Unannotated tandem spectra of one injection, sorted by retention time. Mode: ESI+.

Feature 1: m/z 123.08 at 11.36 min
-----
    123.079(100)
    123.092(70)
    123.116(5)
-----

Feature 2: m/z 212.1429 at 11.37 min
-----
    120.081(27)
    181.101(31)
    197.132(5)
    212.143(100)
-----

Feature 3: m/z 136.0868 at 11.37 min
-----
    107.061(2)
    109.011(3)
    109.076(30)
    115.134(1)
    119.061(7)
    121.064(3)
    121.089(1)
    128.161(1)
    136.087(100)
-----

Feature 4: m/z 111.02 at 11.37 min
-----
    110.072(5)
    111.045(1)
    111.056(1)
    111.068(2)
    111.092(100)
-----

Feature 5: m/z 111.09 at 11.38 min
-----
    102.957(1)
    106.015(1)
    111.092(100)
-----

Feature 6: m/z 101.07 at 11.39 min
-----
    100.957(1)
    101.035(73)
    101.071(100)
    101.079(14)
    101.108(28)
-----

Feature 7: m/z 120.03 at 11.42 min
-----
    105.070(100)
    108.126(15)
    115.965(23)
-----

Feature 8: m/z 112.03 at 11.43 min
-----
    100.957(100)
-----

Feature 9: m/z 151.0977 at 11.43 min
-----
    105.070(2)
    107.061(2)
    107.086(10)
    109.076(8)
    109.101(3)
    110.071(48)
    111.079(82)
    124.087(14)
    133.101(2)
    134.071(9)
    151.098(100)
-----

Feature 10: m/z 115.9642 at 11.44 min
-----
    115.964(53)
    116.054(4)
    116.071(5)
    116.107(33)
    116.144(100)
-----

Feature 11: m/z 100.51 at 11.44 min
-----
    100.040(5)
    100.051(14)
    100.076(100)
    100.112(6)
    100.957(3)
-----

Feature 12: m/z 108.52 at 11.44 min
-----
    107.060(4)
    108.056(48)
    108.081(100)
-----

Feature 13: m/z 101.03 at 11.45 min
-----
    100.957(1)
    101.035(81)
    101.071(100)
    101.079(17)
    101.108(31)
-----

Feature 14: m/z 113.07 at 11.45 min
-----
    102.955(4)
    113.071(100)
-----

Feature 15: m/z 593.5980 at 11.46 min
-----
    309.326(22)
    310.310(100)
    327.336(11)
-----

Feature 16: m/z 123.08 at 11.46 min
-----
    123.057(3)
    123.066(13)
    123.079(100)
    123.092(86)
    123.117(13)
-----

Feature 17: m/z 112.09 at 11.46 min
-----
    100.957(1)
    112.087(100)
-----

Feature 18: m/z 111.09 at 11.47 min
-----
    102.957(1)
    111.092(100)
-----

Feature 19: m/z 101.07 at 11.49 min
-----
    101.035(39)
    101.071(100)
    101.108(20)
-----

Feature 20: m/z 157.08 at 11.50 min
-----
    115.087(3)
    115.964(100)
    133.974(17)
    157.084(54)
-----

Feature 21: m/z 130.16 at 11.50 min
-----
    112.967(43)
    113.964(22)
    130.159(100)
-----

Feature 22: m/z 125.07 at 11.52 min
-----
    107.061(1)
    108.056(1)
    108.064(1)
    125.071(100)
-----

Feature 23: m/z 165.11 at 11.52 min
-----
    107.061(23)
    123.092(2)
    124.087(23)
    148.087(60)
    165.113(100)
-----

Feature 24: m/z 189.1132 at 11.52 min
-----
    107.061(45)
    120.965(1)
    121.973(2)
    148.087(66)
    172.087(2)
    189.113(100)
-----

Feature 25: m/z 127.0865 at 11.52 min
-----
    109.076(40)
    109.101(7)
    110.060(13)
    116.972(4)
    127.087(100)
-----

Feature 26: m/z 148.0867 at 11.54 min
-----
    102.955(4)
    105.954(2)
    106.950(1)
    106.957(4)
    107.060(6)
    118.949(7)
    118.968(1)
    119.957(2)
    120.965(30)
    121.973(5)
    123.964(37)
    124.968(28)
    136.960(1)
    137.967(1)
    148.087(100)
-----

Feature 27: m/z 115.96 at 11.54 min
-----
    110.959(100)
-----

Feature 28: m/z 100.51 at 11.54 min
-----
    100.076(100)
    100.112(56)
    100.510(14)
    100.957(56)
-----

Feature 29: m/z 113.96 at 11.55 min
-----
    100.006(33)
    104.954(4)
    108.959(10)
    113.964(100)
-----

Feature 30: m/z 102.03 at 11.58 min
-----
    102.066(7)
    102.092(45)
    102.128(100)
-----

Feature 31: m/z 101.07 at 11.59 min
-----
    100.957(8)
    101.061(14)
    101.071(100)
    101.079(13)
    101.115(3)
-----

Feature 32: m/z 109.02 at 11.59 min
-----
    100.027(100)
-----

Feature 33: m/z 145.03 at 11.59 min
-----
    103.956(17)
    104.009(4)
    121.966(100)
    122.019(88)
-----

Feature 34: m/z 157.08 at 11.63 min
-----
    105.955(5)
    113.964(5)
    115.964(100)
    116.972(3)
    123.966(3)
    126.955(27)
    133.950(14)
    133.976(16)
    139.111(3)
    142.978(3)
    144.966(9)
    151.960(7)
    157.083(28)
-----

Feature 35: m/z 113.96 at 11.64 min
-----
    113.964(94)
    114.091(100)
-----

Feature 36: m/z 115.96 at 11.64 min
-----
    105.921(55)
    110.959(64)
    113.963(100)
-----

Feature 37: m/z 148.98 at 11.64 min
-----
    103.054(3)
    105.034(45)
    107.906(2)
    107.951(41)
    111.045(2)
    113.964(3)
    115.970(5)
    121.028(42)
    121.101(3)
    121.967(8)
    125.961(25)
    130.966(75)
    131.049(12)
    132.964(3)
    138.986(3)
    141.970(3)
    148.977(100)
-----

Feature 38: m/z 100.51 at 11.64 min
-----
    100.024(1)
    100.076(100)
    100.112(4)
    100.957(3)
    100.989(1)
-----

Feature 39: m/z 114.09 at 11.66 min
-----
    108.959(6)
    114.092(100)
-----

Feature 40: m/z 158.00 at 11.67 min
-----
    102.092(3)
    106.992(80)
    111.968(10)
    125.003(100)
    129.979(3)
    139.982(3)
    158.003(4)
-----

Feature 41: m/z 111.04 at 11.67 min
-----
    102.956(91)
    106.015(100)
-----

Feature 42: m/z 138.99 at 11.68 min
-----
    113.964(25)
    114.971(3)
    115.970(100)
    116.972(22)
    121.028(14)
    121.039(4)
    121.101(5)
    131.974(4)
-----

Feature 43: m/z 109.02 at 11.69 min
-----
    106.888(58)
    107.086(100)
-----

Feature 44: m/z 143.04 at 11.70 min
-----
    101.071(5)
    101.950(5)
    102.013(14)
    113.964(10)
    114.965(19)
    116.966(3)
    117.966(6)
    118.968(3)
    119.962(4)
    120.024(100)
    125.096(5)
    132.976(4)
    140.983(3)
-----

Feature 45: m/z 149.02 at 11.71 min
-----
    105.034(26)
    107.951(28)
    115.970(5)
    121.028(17)
    121.101(3)
    121.966(3)
    125.961(18)
    130.966(52)
    131.049(5)
    138.986(4)
    143.965(1)
    149.023(100)
-----

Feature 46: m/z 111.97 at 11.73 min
-----
    106.963(9)
    111.968(100)
-----

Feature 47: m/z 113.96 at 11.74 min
-----
    113.964(100)
    114.091(92)
-----

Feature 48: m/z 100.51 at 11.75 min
-----
    100.076(100)
    100.112(1)
    100.957(1)
    100.988(1)
-----

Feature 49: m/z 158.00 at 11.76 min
-----
    106.992(82)
    111.968(13)
    125.002(100)
    129.979(3)
    139.963(2)
    139.983(3)
    158.003(4)
-----

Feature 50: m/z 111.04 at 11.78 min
-----
    103.462(81)
    106.015(100)
-----

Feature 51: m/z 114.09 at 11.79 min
-----
    108.959(6)
    114.091(100)
-----

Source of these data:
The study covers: Homo sapiens, Felis catus
Mass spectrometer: qExactive
Run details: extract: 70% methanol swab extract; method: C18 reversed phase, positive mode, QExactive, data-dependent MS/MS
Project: Fermentation Festival Samples GNPS
